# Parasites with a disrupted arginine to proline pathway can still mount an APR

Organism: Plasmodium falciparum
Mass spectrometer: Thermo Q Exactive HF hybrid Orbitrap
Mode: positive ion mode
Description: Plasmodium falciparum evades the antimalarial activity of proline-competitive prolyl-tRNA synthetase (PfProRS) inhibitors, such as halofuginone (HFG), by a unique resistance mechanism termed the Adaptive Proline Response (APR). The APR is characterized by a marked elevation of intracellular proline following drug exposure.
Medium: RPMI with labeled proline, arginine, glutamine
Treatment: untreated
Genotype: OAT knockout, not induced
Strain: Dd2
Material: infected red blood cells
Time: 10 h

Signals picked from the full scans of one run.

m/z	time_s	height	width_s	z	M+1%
218.100	416	9.9e5	2	-	-
120.081	416	4.1e5	3	1	11
172.133	417	4.1e5	3	-	-
118.065	417	5.1e5	2	-	-
196.170	417	2.7e6	5	1	14
100.076	417	2.5e6	4	-	-
218.100	417	1.0e6	2	1	10
194.115	418	4.1e5	5	-	-
74.096	418	1.1e6	2	-	-
158.027	418	1.4e6	3	-	-
141.000	418	5.2e5	5	-	-
250.180	419	1.2e6	5	1	15
102.128	419	8.1e5	4	-	-
130.159	419	6.1e5	5	-	-
118.065	419	4.7e5	2	-	-
101.071	420	1.7e6	4	-	-
130.159	420	7.4e5	6	1	9
194.115	420	4.4e5	3	-	-
101.071	421	1.7e6	3	-	-
144.982	421	3.8e5	2	-	-
124.087	421	2.6e6	3	-	-
158.027	421	1.1e6	3	-	-
158.154	422	4.6e5	5	1	10
187.225	422	9.1e5	2	-	-
141.000	422	4.1e5	3	-	-
158.027	422	1.1e6	4	-	-
74.096	422	1.8e6	5	-	-
365.277	423	1.0e6	4	1	22
101.071	423	1.5e6	2	-	-
118.065	423	4.8e5	3	-	-
152.107	423	4.4e5	1	-	-
124.087	423	3.0e6	3	-	-
343.295	423	2.2e6	4	1	20
146.165	423	8.1e5	4	-	-
182.081	423	5.4e5	4	1	10
102.128	423	8.7e5	6	-	-
100.076	424	2.2e6	3	-	-
197.173	424	3.7e5	5	-	-
124.087	425	2.6e6	2	-	-
644.425	425	4.4e5	4	-	-
74.096	425	2.0e6	3	-	-
118.065	425	4.6e5	1	1	12
152.107	425	1.0e6	3	-	-
196.170	426	2.7e6	9	-	-
100.076	426	2.3e6	3	-	-
279.093	426	8.0e5	15	-	-
194.115	426	3.6e5	4	-	-
152.107	426	8.7e5	1	-	-
90.091	426	4.1e5	1	-	-
124.087	427	2.0e6	3	-	-
74.096	427	2.0e6	2	-	-
158.027	427	1.2e6	7	-	-
216.085	427	8.1e5	4	-	-
141.000	427	4.5e5	5	-	-
100.076	427	2.2e6	1	-	-
192.159	427	3.9e5	2	-	-
74.096	428	2.0e6	2	-	-
90.091	428	4.9e5	3	1	5
101.071	428	8.5e5	3	-	-
90.091	428	5.1e5	2	1	5
152.107	428	3.6e5	2	-	-
132.102	428	5.0e5	1	-	-
678.469	429	1.6e6	4	1	37
124.087	429	1.3e6	3	-	-
174.136	429	1.3e6	4	-	-
187.225	429	9.5e5	6	-	-
279.093	429	7.9e5	2	-	-
184.073	429	7.1e5	5	1	6
192.159	429	6.3e5	2	1	10
101.071	429	1.1e6	2	1	5
132.102	430	1.1e6	1	-	-
787.667	430	1.0e6	5	-	-
216.085	430	7.5e5	5	-	-
785.651	430	6.4e5	5	1	52
141.000	430	4.0e5	2	-	-
788.670	431	5.2e5	5	1	26
86.096	431	4.6e5	5	1	8
74.096	431	3.0e6	4	-	-
132.102	431	1.5e6	2	1	7
676.453	431	7.0e5	5	1	36
158.027	431	1.2e6	2	-	-
118.065	431	4.6e5	8	-	-
141.000	431	4.2e5	1	-	-
124.087	432	1.1e6	1	-	-
196.170	432	2.6e6	2	-	-
100.076	432	2.3e6	1	-	-
279.093	432	8.1e5	5	-	-
118.086	432	3.8e5	17	-	-
74.096	432	3.4e6	2	-	-
172.133	433	4.0e5	7	-	-
100.076	433	2.2e6	4	-	-
187.225	433	9.4e5	1	-	-
124.087	434	1.1e6	4	-	-
130.159	434	5.6e5	8	-	-
733.621	434	3.6e5	4	1	49
172.119	434	3.7e5	3	1	7
146.165	435	8.1e5	5	-	-
102.128	435	8.5e5	2	-	-
197.173	435	3.6e5	5	-	-
141.000	435	4.2e5	5	1	8
100.076	435	2.2e6	2	-	-
158.027	435	1.2e6	6	-	-
216.085	435	7.9e5	7	-	-
172.133	436	3.8e5	2	-	-
666.433	436	9.0e5	4	1	44
318.167	436	6.9e5	22	-	-
141.000	436	4.4e5	3	-	-
124.087	437	9.5e5	4	-	-
172.133	437	3.9e5	2	-	-
144.982	437	3.6e5	2	1	6
231.116	438	5.3e5	35	-	-
731.605	438	1.2e6	4	1	47
705.589	438	7.2e5	4	1	45
132.102	438	1.5e6	2	-	-
196.170	438	2.5e6	3	-	-
187.225	438	9.3e5	1	-	-
729.590	438	5.2e5	4	1	49
302.196	438	4.8e5	6	1	16
194.115	439	3.6e5	4	-	-
132.102	439	1.6e6	2	1	7
102.128	439	8.7e5	3	-	-
86.096	439	6.7e5	5	1	5
118.086	439	3.6e5	3	-	-
144.982	439	3.6e5	4	-	-
197.173	439	3.5e5	4	-	-
198.185	440	3.4e6	4	-	-
146.165	440	8.6e5	3	-	-
102.128	440	8.4e5	1	-	-
279.093	440	8.2e5	9	-	-
172.133	440	4.1e5	5	-	-
260.124	440	6.0e5	4	1	9
197.173	440	3.5e5	3	-	-
100.076	441	2.3e6	2	-	-
158.027	441	1.0e6	2	-	-
216.085	441	7.6e5	6	-	-
184.073	441	6.0e5	2	1	8
187.225	441	7.6e5	1	-	-
78.173	442	3.4e5	3	-	-
141.000	442	4.2e5	5	-	-
196.170	443	2.5e6	3	1	13
701.558	443	9.0e5	4	1	44
636.422	443	6.9e5	5	-	-
130.159	443	5.1e5	3	-	-
78.174	443	3.5e5	4	-	-
74.096	443	3.4e6	4	-	-
118.065	443	4.6e5	2	-	-
198.185	443	3.1e6	4	-	-
104.107	443	4.2e5	1	-	-
689.558	443	4.2e5	3	1	39
146.165	444	7.9e5	6	-	-
90.977	444	1.9e6	1	-	-
187.225	444	7.7e5	1	-	-
187.225	445	8.1e5	3	-	-
723.540	445	3.7e5	2	1	47
725.555	445	2.5e6	6	1	44
236.164	445	1.2e6	2	1	17
793.542	445	4.7e5	4	1	45
711.540	445	3.5e5	3	1	43
118.065	445	3.7e5	3	-	-
697.524	446	5.4e5	4	1	34
600.882	448	3.8e5	3	-	-
703.865	448	2.1e6	6	-	-
572.332	448	3.7e5	2	-	-
132.003	448	7.8e5	7	-	-
107.727	448	5.9e5	7	-	-
107.728	448	4.4e5	7	-	-
85.648	448	3.9e5	6	-	-
70.541	448	3.8e5	6	-	-
90.731	448	3.8e5	7	-	-
124.724	448	3.6e5	7	-	-
296.942	448	5.2e5	7	-	-
771.351	449	1.3e6	5	2	134
304.058	449	4.0e5	4	-	-
668.869	449	2.3e6	6	-	-
78.094	449	5.7e5	6	-	-
70.540	449	6.2e5	6	-	-
364.930	449	1.5e6	7	-	-
737.358	449	1.2e6	6	-	-
703.364	449	9.5e5	4	-	-
185.115	449	3.9e5	7	-	-
226.945	450	2.8e6	6	-	-
226.960	450	1.2e6	5	-	-
226.970	450	5.8e5	4	-	-
226.946	450	3.2e6	4	-	-
500.905	450	1.3e6	6	-	-
568.892	450	1.1e6	7	-	-
704.866	450	7.0e5	7	-	-
737.858	450	6.5e5	5	-	-
430.899	450	6.0e5	6	-	-
90.730	450	5.6e5	7	-	-
295.942	450	1.4e6	7	-	-
669.370	450	6.6e5	4	-	-
226.931	450	5.9e5	3	-	-
362.914	450	5.6e5	1	-	-
430.930	450	5.1e5	6	-	-
226.964	450	4.7e5	3	-	-
226.968	451	4.2e5	5	-	-
160.968	451	7.3e5	8	-	-
158.961	451	6.2e5	6	-	-
226.971	451	4.6e5	3	-	-
362.915	452	5.3e5	1	-	-
215.093	452	1.3e6	1	-	-
100.075	454	1.6e6	2	-	-
420.884	455	3.5e5	14	-	-
102.128	455	1.1e6	2	-	-
187.225	455	7.1e5	2	-	-
164.930	455	3.4e5	3	-	-
102.128	456	9.7e5	2	-	-
216.923	456	1.1e6	14	-	-
124.087	456	6.5e5	6	-	-
218.919	456	3.8e5	10	-	-
100.075	457	2.2e6	3	-	-
142.948	457	5.3e5	2	-	-
226.946	457	6.1e5	2	-	-
118.086	457	3.9e5	12	-	-
74.096	458	3.3e6	6	-	-
238.087	458	5.7e5	5	-	-
374.062	458	3.9e5	3	1	12
306.074	458	2.4e6	5	-	-
442.049	458	4.7e5	3	1	12
510.037	458	3.9e5	3	1	14
100.075	458	2.2e6	2	-	-
158.027	458	1.4e6	6	-	-
236.071	458	1.1e6	8	-	-
141.000	458	4.7e5	10	1	9
80.131	459	3.4e6	3	1	5
74.096	459	3.3e6	1	-	-
526.849	459	9.7e5	4	1	7
662.823	459	4.6e5	3	-	-
186.912	459	1.5e6	9	-	-
102.128	459	8.9e5	2	-	-
436.879	460	2.3e6	8	-	-
368.891	460	1.8e6	8	-	-
390.873	460	1.4e6	9	1	4
504.867	460	1.2e6	5	1	7
458.861	460	9.5e5	6	-	-
594.836	460	7.0e5	5	-	-
222.149	460	2.5e6	2	1	13
102.128	460	1.0e6	1	-	-
578.820	460	7.5e5	5	-	-
646.807	460	4.5e5	6	-	-
124.938	461	1.6e6	2	-	-
100.076	461	2.1e6	3	-	-
448.811	461	5.6e5	5	-	-
352.875	461	3.4e6	7	1	1
374.857	461	3.2e6	7	-	-
306.870	461	2.7e6	6	-	-
404.847	461	2.5e6	5	-	-
510.833	461	1.3e6	7	-	-
158.027	461	1.2e6	2	-	-
244.896	461	8.4e5	6	-	-
124.087	461	7.3e5	4	-	-
684.344	461	3.6e5	5	1	35
442.845	462	2.2e6	7	1	3
426.829	462	1.5e6	5	-	-
194.115	462	1.5e6	2	1	10
118.123	462	1.1e6	5	1	7
516.799	462	7.6e5	6	-	-
330.894	462	5.6e5	6	-	-
584.786	462	5.3e5	6	-	-
140.068	462	4.8e5	7	-	-
616.357	462	3.8e5	4	1	32
102.128	462	1.0e6	3	-	-
502.824	462	1.0e6	3	-	-
494.817	462	7.7e5	6	-	-
288.289	462	6.5e5	116	-	-
524.806	462	6.4e5	5	-	-
130.159	462	6.4e5	13	-	-
546.788	462	5.5e5	5	-	-
183.975	462	4.4e5	7	-	-
420.863	462	3.8e5	7	-	-
100.076	462	2.2e6	1	-	-
278.922	462	9.0e5	9	-	-
240.925	462	6.4e5	6	-	-
124.087	463	7.3e5	2	-	-
100.076	463	2.4e6	2	-	-
102.128	463	9.3e5	1	-	-
106.086	464	8.7e5	2	1	6
198.185	464	3.3e6	19	-	-
106.086	464	9.9e5	2	-	-
146.980	465	3.5e5	17	-	-
108.084	465	1.2e6	2	-	-
187.225	465	1.1e6	2	-	-
102.128	465	8.7e5	1	-	-
294.938	465	1.5e6	5	-	-
104.070	465	4.7e5	3	-	-
102.128	466	8.3e5	2	1	11
144.982	466	7.1e5	9	-	-
108.084	466	9.7e5	2	-	-
118.065	466	4.8e5	17	-	-
195.088	466	3.8e5	20	1	14
199.189	467	4.6e5	23	-	-
106.950	467	7.0e5	1	-	-
126.137	467	6.5e5	2	-	-
100.075	467	2.2e6	1	-	-
158.027	467	1.4e6	3	-	-
153.077	468	2.2e6	1	-	-
258.899	468	1.2e6	1	-	-
196.878	468	1.0e6	1	-	-
102.128	468	8.1e5	3	-	-
148.060	468	7.9e5	1	-	-
122.925	468	2.9e6	1	-	-
141.000	468	4.7e5	5	-	-
197.041	469	9.5e5	3	-	-
190.912	469	8.1e5	1	-	-
274.873	469	5.9e5	1	-	-
213.015	469	4.5e5	1	-	-
300.862	469	8.7e5	8	-	-
338.860	469	7.7e5	7	-	-
446.887	469	6.8e5	6	-	-
219.023	469	5.2e5	3	-	-
390.831	469	3.7e5	6	-	-
322.844	469	3.6e5	6	-	-
452.853	469	3.4e5	6	-	-
153.077	469	3.4e6	2	-	-
248.891	469	2.3e6	3	-	-
316.878	469	1.4e6	7	-	-
148.060	469	1.1e6	3	1	6
378.899	469	9.8e5	7	1	6
278.880	469	9.3e5	8	-	-
310.912	469	9.3e5	7	-	-
270.873	469	6.9e5	7	-	-
212.852	469	6.5e5	1	-	-
135.067	469	5.6e5	4	-	-
384.865	469	4.0e5	7	-	-
100.076	470	2.3e6	3	-	-
174.896	470	1.3e6	2	-	-
213.015	470	5.8e5	2	-	-
234.997	470	3.9e5	3	-	-
264.865	470	1.2e6	2	-	-
104.107	470	3.8e5	2	-	-
158.027	470	1.5e6	3	-	-
252.045	470	6.1e5	6	-	-
141.000	470	5.1e5	6	-	-
153.077	470	2.7e6	2	-	-
274.873	471	2.4e6	4	1	4
190.912	471	2.1e6	2	1	3
106.951	471	2.0e6	3	-	-
174.896	471	1.9e6	3	-	-
174.938	471	1.5e6	7	-	-
332.852	471	1.1e6	5	-	-
326.886	471	1.0e6	4	-	-
394.873	471	9.8e5	4	1	6
206.886	471	8.4e5	2	-	-
462.861	471	6.9e5	5	1	9
198.876	471	6.4e5	2	-	-
342.860	471	6.2e5	3	-	-
130.159	471	5.6e5	3	-	-
354.834	471	4.9e5	5	-	-
316.836	471	4.9e5	5	-	-
126.137	471	4.7e5	11	-	-
280.839	471	4.5e5	4	-	-
294.854	471	4.4e5	5	-	-
286.847	471	4.1e5	4	-	-
212.852	471	1.3e6	3	-	-
102.128	471	8.3e5	4	-	-
410.847	471	6.6e5	4	1	7
348.826	471	6.0e5	3	-	-
244.923	471	5.5e5	7	-	-
182.902	471	5.3e5	7	-	-
478.835	471	4.7e5	4	1	8
210.089	471	4.7e5	8	-	-
400.839	471	4.1e5	5	-	-
290.847	471	4.0e5	3	-	-
416.813	471	3.8e5	4	-	-
100.076	471	2.2e6	1	-	-
150.112	471	1.4e6	1	-	-
188.068	471	8.6e5	1	-	-
172.094	471	7.6e5	1	-	-
124.923	472	1.2e6	3	-	-
150.112	472	3.3e6	1	-	-
104.107	472	3.1e6	2	-	-
158.027	472	1.0e6	1	-	-
616.297	472	4.3e5	5	1	31
100.076	473	2.3e6	1	-	-
532.337	473	1.3e6	4	-	-
130.159	473	5.2e5	2	-	-
118.065	473	4.5e5	4	-	-
144.982	473	6.3e5	2	-	-
533.340	474	3.8e5	4	-	-
100.076	475	2.5e6	2	-	-
158.964	475	1.5e6	4	-	-
144.982	475	6.8e5	1	-	-
130.159	475	6.2e5	2	-	-
123.055	475	4.0e5	5	-	-
164.128	475	1.6e6	4	1	6
255.097	475	8.3e5	4	1	13
158.027	476	1.4e6	3	1	8
141.000	476	5.7e5	1	-	-
158.964	476	1.4e6	3	-	-
156.042	476	4.2e5	18	-	-
100.076	476	2.4e6	2	-	-
102.128	476	7.9e5	3	-	-
118.065	476	4.8e5	4	-	-
124.087	477	8.6e5	14	-	-
187.225	477	1.2e6	2	-	-
100.076	478	2.5e6	1	-	-
196.170	478	2.5e6	16	1	15
158.922	478	1.1e6	5	-	-
124.087	478	9.6e5	3	-	-
